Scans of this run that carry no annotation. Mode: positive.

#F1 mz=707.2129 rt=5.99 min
74.067 6
166.067 7
184.074 11
187.084 8
193.016 5
200.897 8
219.130 7
233.185 5
240.068 8
268.093 5
282.712 6
311.818 9
336.122 100
337.126 15
338.127 7
342.129 9
364.109 8
390.198 6
393.255 6
397.972 5
398.091 49
399.059 10
399.100 6
409.073 8
410.062 7
416.101 45
416.179 6
417.103 6
439.103 7
450.021 5
536.057 7
537.070 8
563.509 7
601.042 5
614.992 5
663.140 8

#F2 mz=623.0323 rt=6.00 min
125.987 13
126.145 13
130.089 23
204.980 16
241.159 13
247.942 14
253.931 16
265.949 12
270.981 13
289.940 16
292.009 13
308.122 20
312.942 16
313.129 18
321.856 19
333.104 12
336.122 51
337.125 12
345.967 18
349.970 20
382.808 13
390.100 17
393.974 36
413.976 30
414.965 23
428.031 13
437.969 14
464.532 14
475.986 33
477.991 32
540.008 38
558.021 44
568.114 14
580.131 14
621.412 15
623.027 100

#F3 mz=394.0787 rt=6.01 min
115.043 19
138.066 13
164.934 11
184.075 12
190.871 9
219.946 11
221.033 11
241.076 15
241.116 12
268.096 8
279.831 12
298.076 10
308.084 22
316.090 5
331.112 8
334.099 9
336.121 100
336.176 7
337.124 44
338.124 7
360.077 10
362.075 9
363.022 16
370.051 9

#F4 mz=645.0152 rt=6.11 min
134.834 5
162.014 8
173.076 5
186.130 7
189.120 8
205.787 9
206.032 12
225.180 10
268.097 21
269.096 6
304.990 9
308.090 8
308.136 8
313.013 7
314.139 22
314.298 7
315.133 8
336.121 100
336.242 5
336.939 9
383.170 7
384.923 9
437.210 7
448.820 6
494.985 7
502.969 11
506.058 7
510.792 6
515.136 6
564.963 5
603.067 7
605.099 7
625.030 8
629.052 6
641.185 8
643.226 8

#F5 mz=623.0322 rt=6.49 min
123.993 13
163.009 14
163.950 12
217.046 13
245.940 10
247.929 10
248.916 11
264.281 10
268.995 12
274.938 13
288.010 13
292.933 10
296.947 11
331.950 20
341.210 14
350.950 11
351.960 24
399.996 14
413.970 21
415.969 15
455.987 13
475.999 10
476.047 12
477.989 59
478.973 11
512.099 15
540.002 85
540.082 10
541.003 12
545.087 12
604.331 15
607.820 11
615.149 12
618.822 11
621.203 12
623.033 100

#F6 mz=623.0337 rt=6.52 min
99.993 15
125.998 14
129.103 16
152.105 14
184.075 14
249.908 13
264.269 14
267.936 15
268.920 16
287.953 14
289.947 19
290.922 13
291.940 16
331.955 26
332.944 14
351.960 35
353.824 16
355.422 13
356.945 15
360.971 14
371.976 16
382.213 17
391.980 27
393.971 31
413.973 42
435.984 13
456.088 16
475.995 18
477.989 62
538.707 14
540.006 96
552.772 17
558.008 20
559.026 17
621.420 17
623.032 100

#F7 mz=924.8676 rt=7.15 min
120.076 7
142.948 7
262.102 5
339.286 4
385.216 3
392.361 6
521.014 4
555.248 4
588.255 4
592.540 5
601.515 11
610.289 6
623.903 5
690.940 4
703.669 5
706.350 4
706.963 3
710.938 5
728.375 4
743.745 6
775.072 5
777.393 4
781.844 4
806.938 5
810.952 4
819.050 4
834.936 3
849.641 4
877.104 4
884.000 4
900.125 4
914.182 5
922.008 100
922.411 4
923.008 20
923.133 4

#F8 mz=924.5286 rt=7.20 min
115.116 8
162.077 7
245.049 10
256.927 8
270.179 7
337.271 7
343.214 7
349.002 7
495.051 8
581.045 7
587.242 9
588.756 8
600.068 7
607.051 7
614.829 11
623.728 7
666.445 9
680.409 7
705.129 7
721.396 7
732.382 8
732.457 7
748.495 7
752.623 7
809.593 7
811.658 8
822.602 7
822.665 10
872.464 7
880.993 8
883.053 7
921.673 12
922.013 100
922.141 7
922.160 9
923.010 45

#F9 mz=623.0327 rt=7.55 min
129.064 22
151.970 23
206.977 25
212.914 20
223.929 20
241.938 20
247.942 22
264.276 22
266.984 20
289.950 21
291.943 22
308.925 25
329.953 19
331.961 40
354.954 46
376.838 22
393.978 25
396.965 20
413.964 19
415.979 29
416.958 20
417.287 22
437.056 25
455.744 19
455.988 42
457.986 37
475.989 38
477.990 56
478.977 22
520.111 19
540.009 84
558.026 53
619.491 24
621.381 26
621.445 23
623.029 100

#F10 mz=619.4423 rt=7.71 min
146.004 15
167.016 24
176.007 17
217.125 23
243.297 17
249.981 22
252.268 24
254.930 18
266.928 18
286.306 20
310.993 44
334.953 16
341.317 21
353.095 16
356.972 18
369.848 15
373.957 17
391.349 18
393.416 17
393.980 25
406.912 20
413.979 18
414.821 18
438.307 23
439.044 20
455.994 22
477.985 55
478.991 22
520.011 20
526.992 17
536.315 19
538.019 16
539.801 20
540.008 80
558.015 44
619.436 100

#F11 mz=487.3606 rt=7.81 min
177.116 13
184.075 10
243.989 9
272.875 13
342.140 15
344.213 8
369.129 7
443.370 8
448.310 10
467.231 13
485.303 5
487.358 100

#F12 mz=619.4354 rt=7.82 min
135.079 33
165.054 30
248.926 32
250.918 38
264.266 60
269.935 58
278.991 26
292.930 26
324.124 28
324.786 30
331.994 36
333.956 31
347.288 30
351.959 40
352.939 33
354.931 31
372.951 26
374.022 30
393.979 34
407.177 31
412.162 26
414.020 62
414.053 35
415.372 29
415.977 38
416.978 37
456.024 28
457.979 29
476.009 32
494.021 32
496.011 36
499.452 35
540.002 100
549.007 30
558.018 30
619.438 40

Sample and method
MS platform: maXis
Preparation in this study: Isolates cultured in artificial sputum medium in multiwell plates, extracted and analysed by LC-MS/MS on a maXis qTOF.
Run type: pooled QC
Title: CF Strains ASM Media
